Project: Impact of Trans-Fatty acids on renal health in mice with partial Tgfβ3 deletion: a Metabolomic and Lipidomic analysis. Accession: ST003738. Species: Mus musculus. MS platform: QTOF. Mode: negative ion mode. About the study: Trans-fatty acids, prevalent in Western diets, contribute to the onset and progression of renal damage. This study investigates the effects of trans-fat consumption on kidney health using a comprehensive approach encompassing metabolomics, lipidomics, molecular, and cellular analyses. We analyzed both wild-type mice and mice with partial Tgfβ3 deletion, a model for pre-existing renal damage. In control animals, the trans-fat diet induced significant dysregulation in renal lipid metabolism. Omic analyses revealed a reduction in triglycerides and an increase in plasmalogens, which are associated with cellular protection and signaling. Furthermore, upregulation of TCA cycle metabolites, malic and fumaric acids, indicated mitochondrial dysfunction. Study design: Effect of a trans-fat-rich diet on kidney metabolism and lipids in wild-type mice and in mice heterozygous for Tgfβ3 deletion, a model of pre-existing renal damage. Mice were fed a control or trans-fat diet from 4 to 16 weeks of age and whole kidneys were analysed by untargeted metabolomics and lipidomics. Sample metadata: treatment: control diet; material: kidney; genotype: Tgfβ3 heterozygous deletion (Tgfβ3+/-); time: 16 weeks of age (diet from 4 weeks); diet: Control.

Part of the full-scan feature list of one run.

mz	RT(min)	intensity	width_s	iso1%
964.541	13.73	1.5e3	77	-
820.546	13.73	1.3e3	60	-
965.530	13.73	1.1e3	41	71
862.434	13.73	1.1e3	12	-
980.513	13.75	3.7e3	39	58
854.571	13.75	3.5e3	17	-
1014.524	13.75	1.1e3	14	-
932.510	13.77	1.7e3	45	-
860.437	13.77	1.5e3	16	-
850.485	13.77	1.4e3	7	-
819.540	13.78	2.2e3	34	-
299.027	13.78	2.0e3	161	-
836.546	13.80	3.5e3	31	35
872.549	13.80	2.7e3	41	-
859.433	13.80	1.1e3	19	-
888.437	13.82	1.0e3	24	-
911.523	13.82	9.9e2	27	-
949.492	13.83	1.7e3	42	-
303.233	13.83	1.3e3	19	-
925.443	13.83	1.2e3	25	70
911.513	13.83	1.0e3	15	-
720.496	13.85	2.0e3	17	-
836.482	13.85	1.5e3	18	-
943.475	13.85	1.1e3	21	-
255.233	13.87	1.2e3	120	-
953.429	13.87	1.2e3	26	-
852.487	13.87	1.1e3	21	-
933.513	13.87	9.9e2	33	-
882.436	13.87	9.8e2	18	-
886.504	13.88	2.3e3	21	55
868.465	13.88	2.2e3	22	-
872.484	13.88	2.1e3	18	58
869.458	13.88	2.0e3	20	67
951.419	13.88	1.7e3	26	-
241.058	13.88	1.7e3	240	-
901.479	13.88	1.3e3	22	-
838.432	13.88	1.2e3	22	67
793.538	13.88	1.2e3	39	-
1042.483	13.88	1.1e3	40	-
743.539	13.90	2.3e3	51	-
975.500	13.90	1.2e3	31	-
948.490	13.92	2.6e3	36	-
952.423	13.92	2.5e3	21	-
937.609	13.93	2.4e3	14	55
1000.529	13.93	1.9e3	10	-
942.469	13.93	1.6e3	22	-
1003.510	13.95	4.1e3	31	55
979.507	13.95	2.9e3	37	-
875.485	13.95	2.8e3	20	-
1000.041	13.97	1.5e3	18	69
1023.046	13.97	1.0e3	10	137
972.490	13.98	3.5e3	33	-
1040.480	13.98	1.4e3	40	98
1017.481	13.98	1.2e3	42	-
708.498	13.98	1.0e3	14	-
938.533	14.00	3.0e3	39	-
736.549	14.02	1.6e3	37	-
817.533	14.02	1.6e3	30	-
1044.932	14.03	4.1e3	265	-
584.526	14.03	3.7e3	12	40
818.530	14.03	1.5e3	40	-
989.515	14.03	1.2e3	29	68
1016.479	14.05	1.3e3	42	-
1007.530	14.05	9.7e2	39	-
963.537	14.07	2.1e3	34	-
878.527	14.07	2.0e3	35	51
973.493	14.07	2.0e3	32	-
974.492	14.07	1.9e3	34	-
939.536	14.07	1.7e3	39	69
683.443	14.07	1.5e3	10	-
1031.531	14.07	1.2e3	34	-
1018.482	14.07	9.7e2	32	-
886.530	14.08	1.4e3	8	49
1085.471	14.08	1.2e3	30	76
608.526	14.10	1.6e3	13	-
906.488	14.10	1.4e3	17	59
1024.506	14.10	1.2e3	90	-
90.905	14.10	1.1e3	106	-
962.534	14.12	4.1e3	33	-
838.499	14.12	4.1e3	15	50
859.563	14.12	2.5e3	19	-
163.923	14.12	2.3e3	35	-
355.029	14.12	2.1e3	25	-
916.443	14.12	1.9e3	18	47
1030.519	14.12	1.6e3	47	-
125.873	14.13	3.2e3	21	-
816.531	14.13	2.6e3	28	-
165.939	14.13	1.9e3	31	-
915.446	14.13	1.4e3	42	-
1006.520	14.13	1.2e3	38	-
952.490	14.13	1.0e3	34	-
608.037	14.13	9.9e2	19	-
905.111	14.15	2.0e3	126	-
1036.553	14.15	1.9e3	11	63
533.020	14.15	1.3e3	26	-
948.154	14.15	1.2e3	29	63
295.994	14.15	1.1e3	10	-
1045.935	14.15	1.1e3	242	-
794.529	14.15	1.1e3	34	-
894.083	14.15	9.7e2	17	-
